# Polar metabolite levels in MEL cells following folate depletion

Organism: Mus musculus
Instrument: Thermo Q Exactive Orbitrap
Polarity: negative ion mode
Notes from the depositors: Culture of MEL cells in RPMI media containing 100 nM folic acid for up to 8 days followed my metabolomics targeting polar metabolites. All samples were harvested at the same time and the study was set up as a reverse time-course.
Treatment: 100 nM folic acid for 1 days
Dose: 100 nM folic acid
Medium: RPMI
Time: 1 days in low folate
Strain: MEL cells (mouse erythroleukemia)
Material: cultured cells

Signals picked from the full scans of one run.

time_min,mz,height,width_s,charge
19.73,116.955,1.8e5,10,-
19.73,564.723,1.4e5,10,-
19.73,220.899,8.6e4,10,-
19.73,198.963,8.2e4,17,-
19.73,724.619,7.9e4,7,-
19.73,846.561,7.1e4,6,-
19.73,522.730,6.8e4,12,-
19.73,203.909,6.7e4,17,-
19.73,444.782,5.8e4,14,-
19.73,566.721,5.6e4,9,-
19.73,137.025,3.7e4,12,-
19.76,183.935,1.0e5,17,-
19.76,98.949,1.0e5,9,-
19.76,156.920,8.4e4,6,-
19.76,702.637,7.5e4,9,-
19.76,184.936,5.0e4,9,-
19.76,86.025,4.0e4,7,-
19.76,504.784,3.8e4,10,-
19.76,119.035,2.8e4,20,-
19.78,482.737,2.7e5,13,-
19.78,618.654,2.0e5,17,-
19.78,282.888,1.6e5,23,-
19.78,620.652,1.3e5,10,-
19.78,538.704,9.8e4,19,-
19.78,224.884,8.5e4,22,-
19.78,382.845,7.6e4,16,-
19.78,194.908,7.4e4,20,-
19.78,436.791,6.9e4,20,-
19.78,604.677,6.9e4,12,-
19.78,380.824,6.3e4,22,-
19.78,740.592,5.9e4,16,-
19.78,194.938,5.1e4,28,-
19.78,112.936,5.1e4,19,-
19.78,880.507,5.0e4,7,-
19.78,358.858,5.0e4,16,-
19.78,840.551,4.5e4,10,-
19.78,542.738,3.3e4,7,-
19.81,420.802,5.5e5,20,-
19.81,580.697,2.7e5,13,-
19.81,536.705,2.0e5,14,-
19.81,582.695,1.1e5,12,-
19.81,238.898,9.0e4,22,-
19.81,522.756,7.8e4,13,-
19.81,856.524,5.7e4,14,-
19.81,742.589,4.5e4,9,-
19.81,862.534,4.5e4,12,-
19.81,858.523,4.1e4,26,-
19.81,119.961,4.1e4,32,-
19.81,484.736,3.9e4,9,-
19.83,114.981,2.4e5,32,-
19.83,298.878,1.4e5,17,-
19.83,117.002,1.1e5,28,-
19.83,285.855,1.1e5,14,-
19.83,718.611,9.2e4,22,-
19.83,150.948,8.6e4,30,-
19.83,280.851,8.4e4,19,-
19.83,736.583,8.1e4,20,-
19.83,756.569,7.8e4,19,-
19.83,894.480,7.6e4,19,-
19.83,214.937,6.6e4,23,-
19.83,818.568,5.6e4,13,-
19.83,878.507,5.5e4,10,-
19.83,341.822,4.3e4,26,-
19.83,518.737,3.5e4,12,-
19.83,116.951,3.3e4,12,-
19.83,91.745,2.7e4,12,-
19.85,498.711,4.3e5,22,-
19.85,99.009,1.6e5,47,-
19.85,158.971,1.4e5,26,-
19.85,318.865,1.2e5,23,-
19.85,554.679,1.1e5,20,-
19.85,558.715,1.1e5,23,-
19.85,236.919,1.1e5,25,-
19.85,276.896,6.5e4,37,-
19.85,134.926,5.3e4,31,-
19.85,475.734,5.0e4,20,-
19.85,620.716,4.9e4,17,-
19.85,690.596,4.4e4,22,-
19.85,578.688,4.3e4,19,-
19.85,74.974,4.2e4,29,-
19.85,692.594,4.2e4,20,-
19.85,236.959,4.1e4,20,-
19.88,458.758,4.6e5,19,1
19.88,98.949,1.7e5,16,-
19.88,422.799,1.6e5,23,-
19.88,520.757,1.4e5,19,-
19.88,734.585,1.4e5,17,-
19.88,658.672,9.1e4,14,-
19.88,698.628,8.2e4,13,-
19.88,874.497,6.6e4,20,-
19.88,680.656,6.3e4,19,-
19.88,910.453,5.4e4,17,-
19.88,758.567,5.1e4,20,-
19.88,660.671,5.0e4,17,-
19.88,156.940,4.9e4,44,-
19.88,201.907,4.5e4,20,-
19.88,310.840,4.1e4,23,-
19.88,221.155,3.9e4,32,-
19.88,798.586,3.5e4,14,-
19.90,177.932,3.9e5,23,-
19.90,596.670,3.9e5,20,1
19.90,634.628,2.8e5,20,1
19.90,614.644,2.2e5,23,-
19.90,552.679,1.9e5,19,-
19.90,674.648,1.7e5,17,-
19.90,296.825,1.7e5,25,-
19.90,696.630,1.3e5,19,-
19.90,440.772,1.3e5,19,-
19.90,359.804,1.2e5,17,-
19.90,174.925,1.2e5,22,-
19.90,712.603,1.2e5,19,-
19.90,498.776,1.1e5,17,-
19.90,772.543,1.1e5,16,-
19.90,638.688,9.1e4,14,-
19.90,872.499,9.0e4,19,-
19.90,418.764,8.3e4,17,-
19.90,676.646,8.2e4,19,-
19.90,360.863,8.1e4,22,-
19.90,240.864,8.0e4,20,-
19.90,750.561,8.0e4,20,-
19.90,179.930,7.5e4,20,-
19.90,392.776,6.7e4,28,-
19.90,560.713,6.6e4,16,-
19.90,834.542,6.3e4,20,-
19.90,202.902,6.2e4,25,-
19.90,754.561,5.8e4,7,-
19.90,716.603,5.8e4,17,-
19.90,674.621,5.7e4,20,-
19.90,638.625,5.5e4,16,-
19.90,720.609,5.4e4,20,-
19.90,812.561,5.3e4,17,-
19.90,219.883,4.9e4,16,-
19.90,654.598,4.5e4,10,-
19.90,132.937,4.1e4,29,-
19.90,182.911,3.8e4,10,-
19.90,678.646,3.6e4,19,-
19.90,90.936,3.5e4,10,-
19.90,500.774,3.3e4,9,-
19.90,642.698,3.2e4,12,-
19.93,254.872,5.1e5,23,-
19.93,398.819,5.0e5,22,-
19.93,536.731,4.3e5,22,-
19.93,476.730,4.1e5,20,-
19.93,612.646,3.5e5,20,-
19.93,232.906,2.7e5,35,-
19.93,130.088,2.3e5,288,-
19.93,574.688,2.2e5,19,1
19.93,162.954,2.1e5,31,-
19.93,242.896,1.9e5,25,-
19.93,636.690,1.7e5,17,-
19.93,538.729,1.7e5,22,-
19.93,652.599,1.5e5,16,-
19.93,568.654,1.5e5,16,-
19.93,117.955,1.2e5,47,-
19.93,396.798,1.1e5,31,-
19.93,150.960,1.1e5,47,-
19.93,362.797,9.2e4,22,-
19.93,158.912,8.9e4,17,-
19.93,188.903,8.5e4,26,-
19.93,774.541,7.4e4,25,-
19.93,500.710,7.0e4,23,-
19.93,850.518,6.5e4,14,-
19.93,616.642,6.4e4,14,-
19.93,270.849,6.1e4,31,-
19.93,890.471,5.8e4,19,-
19.93,472.752,5.3e4,25,-
19.93,210.883,4.5e4,13,-
19.93,876.497,4.4e4,13,-
19.93,258.927,3.6e4,15,-
19.93,224.890,2.8e4,17,-
19.95,240.858,3.6e5,23,-
19.95,196.927,2.6e5,28,-
19.95,650.602,1.9e5,17,-
19.95,400.817,1.5e5,20,-
19.95,236.852,1.5e5,20,-
19.95,141.974,9.6e4,29,-
19.95,154.909,9.4e4,19,-
19.95,714.602,7.8e4,17,-
19.95,752.560,7.8e4,16,-
19.95,788.516,7.2e4,14,-
19.95,478.728,6.9e4,19,-
19.95,234.904,4.9e4,34,-
19.95,600.667,4.9e4,16,-
19.95,705.616,4.3e4,12,-
19.95,394.784,4.0e4,12,-
19.95,236.739,3.9e4,14,-
19.95,534.711,3.8e4,14,-
19.95,540.727,3.7e4,17,-
19.95,534.753,3.3e4,7,-
19.95,279.856,3.0e4,20,-
19.97,161.953,3.6e5,33,-
19.97,238.866,3.5e5,22,-
19.97,337.822,2.2e5,22,-
19.97,218.915,2.0e5,28,-
19.97,340.815,1.6e5,23,-
19.97,293.832,1.5e5,19,-
19.97,375.778,1.5e5,22,-
19.97,115.976,1.1e5,25,-
19.97,570.652,1.1e5,14,-
19.97,516.683,1.0e5,19,-
